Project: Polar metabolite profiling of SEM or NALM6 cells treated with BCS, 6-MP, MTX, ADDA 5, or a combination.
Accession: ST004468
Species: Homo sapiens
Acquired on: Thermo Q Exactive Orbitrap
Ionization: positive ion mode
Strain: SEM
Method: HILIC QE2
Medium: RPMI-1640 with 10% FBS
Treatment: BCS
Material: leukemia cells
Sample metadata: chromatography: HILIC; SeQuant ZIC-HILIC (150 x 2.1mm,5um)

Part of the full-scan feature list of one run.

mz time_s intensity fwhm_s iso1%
497.855 1132 4.7e5 13 -
128.967 1132 4.6e5 16 -
946.791 1132 3.0e5 28 -
991.760 1132 3.0e5 25 -
317.916 1132 2.5e5 22 -
766.741 1132 2.4e5 16 -
213.146 1132 2.4e5 25 -
159.168 1132 1.8e5 13 -
91.421 1132 1.7e5 14 -
128.929 1132 1.7e5 12 -
128.961 1134 9.2e5 26 -
84.963 1134 5.4e5 7 -
801.812 1134 2.7e5 29 -
926.783 1134 2.5e5 20 -
89.107 1134 2.2e5 25 -
104.008 1134 2.1e5 30 -
73.195 1134 1.9e5 22 -
433.330 1134 1.4e5 69 -
601.847 1135 6.6e5 22 -
700.795 1135 2.1e5 29 -
315.936 1135 2.0e5 28 -
125.071 1135 1.6e5 66 -
128.993 1137 5.0e5 32 -
129.138 1137 4.8e5 65 -
179.064 1137 2.8e5 66 -
128.971 1137 1.8e5 16 -
130.050 1137 1.0e5 68 -
88.021 1138 2.0e5 29 -
783.776 1138 1.3e5 10 -
398.872 1138 1.2e5 13 -
923.683 1139 2.1e5 13 -
226.936 1139 1.7e5 15 -
296.131 1139 1.3e5 62 -
162.076 1141 1.3e5 62 -
234.822 1141 1.0e5 9 -
170.096 1142 2.4e5 69 -
139.123 1142 1.7e5 72 -
74.060 1142 1.4e5 10 -
161.096 1142 1.2e5 59 -
89.071 1142 1.1e5 9 -
697.319 1142 1.1e5 7 -
212.032 1142 1.0e5 9 -
180.964 1144 1.9e5 28 -
214.090 1144 1.8e5 62 -
888.738 1144 1.5e5 9 -
202.921 1144 1.4e5 10 -
961.727 1144 1.2e5 10 -
270.884 1144 9.3e4 7 -
136.062 1145 2.0e5 58 -
280.136 1145 1.1e5 53 -
180.087 1145 9.7e4 56 -
141.066 1145 9.7e4 56 -
666.320 1145 9.0e4 10 -
150.027 1147 1.5e5 66 -
140.971 1147 1.5e5 25 -
329.004 1147 1.0e5 59 -
919.737 1147 9.6e4 6 -
158.154 1148 1.6e5 68 -
185.092 1148 1.5e5 69 -
144.982 1148 1.3e5 59 -
137.071 1150 1.2e5 61 -
119.089 1150 1.1e5 55 -
172.141 1150 9.4e4 58 -
286.928 1150 9.2e4 13 -
200.184 1151 1.1e5 62 -
119.086 1153 4.2e5 58 12
820.732 1153 9.0e4 9 -
664.791 1153 8.8e4 11 -
546.803 1154 1.5e5 9 -
228.196 1154 1.3e5 58 -
462.819 1156 7.7e5 12 5
502.812 1156 5.1e5 9 -
135.080 1156 5.0e5 74 -
568.783 1156 4.5e5 11 -
674.746 1156 2.1e5 11 -
608.776 1156 1.9e5 11 -
630.783 1156 1.8e5 11 -
692.783 1156 1.4e5 9 -
652.766 1156 1.2e5 11 -
714.766 1156 1.0e5 9 -
586.820 1156 1.0e5 9 -
780.711 1156 9.4e4 9 -
922.750 1156 9.4e4 8 -
714.739 1156 8.9e4 8 -
334.873 1157 2.5e5 12 -
440.838 1157 2.1e5 11 -
418.855 1157 2.0e5 11 -
224.912 1157 2.0e5 14 -
163.112 1157 1.7e5 63 -
608.802 1157 1.4e5 9 -
524.820 1157 1.4e5 12 -
144.921 1157 1.4e5 9 -
502.838 1157 1.4e5 11 -
670.802 1157 1.3e5 9 -
268.902 1157 1.2e5 12 -
312.891 1157 1.1e5 12 -
648.820 1157 1.0e5 8 -
480.856 1157 1.0e5 11 -
330.876 1157 9.2e4 14 -
708.757 1157 9.1e4 6 -
478.793 1159 5.1e5 11 -
584.757 1159 2.9e5 9 -
518.786 1159 2.8e5 9 -
690.721 1159 1.4e5 6 -
624.775 1159 1.3e5 8 -
144.933 1159 1.2e5 15 -
624.749 1159 1.2e5 9 -
686.776 1159 1.1e5 6 -
562.776 1159 1.1e5 8 -
186.918 1159 9.9e4 14 -
668.740 1159 9.5e4 9 -
706.695 1159 9.4e4 8 -
646.757 1159 9.1e4 6 -
480.791 1159 9.1e4 9 -
540.794 1159 8.9e4 9 -
372.829 1160 9.4e5 11 4
412.821 1160 6.9e5 9 -
534.760 1160 2.1e5 9 -
600.732 1160 1.9e5 9 -
456.812 1160 1.3e5 8 -
640.723 1160 9.8e4 8 -
414.819 1160 8.8e4 9 -
702.749 1160 8.8e4 5 -
578.750 1160 8.6e4 8 -
724.731 1160 8.6e4 6 -
494.767 1162 3.7e5 9 -
350.847 1162 1.8e5 11 -
616.705 1162 1.5e5 9 -
472.786 1162 1.3e5 8 -
434.830 1162 1.2e5 11 -
430.794 1162 9.2e4 11 -
144.932 1162 9.0e4 15 -
496.766 1162 8.7e4 9 -
388.803 1163 7.7e5 11 -
428.796 1163 5.2e5 11 -
510.742 1163 3.7e5 9 -
550.734 1163 1.6e5 9 -
390.801 1163 1.6e5 12 -
632.679 1163 1.3e5 11 -
160.894 1163 1.2e5 9 -
144.923 1163 1.2e5 14 -
200.894 1165 9.8e5 18 -
444.770 1165 3.7e5 12 -
324.829 1165 2.5e5 17 -
366.821 1165 1.5e5 17 -
466.778 1165 1.5e5 17 -
446.767 1165 1.4e5 11 -
488.760 1165 1.3e5 11 -
450.804 1165 1.2e5 11 -
650.715 1165 1.0e5 11 -
734.697 1165 8.6e4 9 -
404.777 1166 5.9e5 17 -
526.716 1166 2.9e5 15 -
80.954 1166 1.4e5 26 -
648.653 1166 1.1e5 12 -
566.707 1166 1.0e5 12 -
528.714 1166 9.7e4 15 -
528.778 1166 8.7e4 20 -
460.744 1168 3.2e5 18 -
202.892 1168 1.5e5 17 -
504.734 1168 1.3e5 17 -
666.690 1168 1.1e5 17 -
582.681 1168 1.1e5 17 -
664.627 1168 9.3e4 14 -
628.733 1168 9.1e4 17 -
566.733 1168 8.8e4 18 -
340.803 1169 2.7e5 38 -
382.795 1169 1.8e5 38 -
406.775 1169 1.6e5 18 -
160.907 1169 9.4e4 26 -
176.866 1169 9.0e4 12 -
766.644 1169 8.9e4 35 -
338.805 1171 1.0e6 38 -
542.690 1171 2.5e5 21 -
176.872 1171 2.1e5 24 -
422.749 1171 1.8e5 35 -
260.857 1171 1.8e5 24 -
462.742 1171 1.3e5 17 -
544.688 1171 1.0e5 37 -
420.751 1172 5.2e5 35 -
476.718 1172 2.2e5 34 -
558.663 1172 1.8e5 32 -
218.866 1172 1.8e5 24 -
482.752 1172 1.6e5 35 -
332.162 1172 1.5e5 44 -
160.895 1172 1.4e5 24 -
544.752 1172 1.4e5 34 -
644.707 1172 1.1e5 32 -
620.663 1172 1.0e5 29 -
560.661 1172 9.8e4 29 -
176.883 1172 9.6e4 18 -
360.813 1172 9.3e4 29 -
216.868 1174 8.1e5 27 -
96.928 1174 8.1e5 26 -
520.708 1174 1.6e5 32 -
176.868 1174 1.3e5 21 -
478.716 1174 1.3e5 35 -
176.867 1174 1.1e5 12 -
164.898 1174 1.1e5 24 -
429.239 1174 9.8e4 37 -
180.871 1175 2.8e5 26 -
276.831 1177 2.2e5 24 -
398.769 1177 2.0e5 31 -
582.707 1177 1.3e5 35 -
277.199 1177 1.2e5 59 -
234.840 1177 1.1e5 21 -
744.663 1177 8.7e4 31 -
314.787 1178 1.0e6 24 2
436.725 1178 3.9e5 29 -
232.842 1178 3.6e5 24 -
498.726 1178 1.7e5 29 -
138.919 1178 1.4e5 37 -
660.681 1178 1.2e5 24 -
460.769 1178 1.2e5 26 -
494.690 1178 1.1e5 25 -
782.618 1178 1.0e5 29 -
682.662 1178 9.6e4 32 44
622.725 1178 9.5e4 28 -
576.700 1178 9.3e4 21 -
698.636 1178 8.9e4 20 -
354.779 1180 8.2e5 32 -
370.753 1180 4.2e5 21 -
356.778 1180 3.0e5 31 -
250.051 1180 2.1e5 46 -
372.752 1180 1.8e5 23 -
492.692 1180 1.7e5 26 -
574.637 1180 1.5e5 25 -
560.725 1180 1.5e5 31 -
376.787 1180 1.5e5 23 -
414.743 1180 1.4e5 24 -
191.164 1180 1.3e5 62 -
514.700 1180 8.8e4 20 -
438.723 1182 1.8e5 29 -
452.699 1182 1.7e5 20 -
536.682 1182 1.3e5 28 -
133.079 1182 1.3e5 59 -
598.681 1182 1.1e5 24 30
237.164 1189 1.3e5 63 15
88.076 1195 6.4e5 41 -
171.113 1195 2.2e5 71 -
143.040 1195 1.4e5 31 -
226.180 1197 2.3e5 71 -
172.133 1197 9.5e4 63 -
120.065 1197 8.6e4 58 -
123.040 1199 2.5e5 52 -
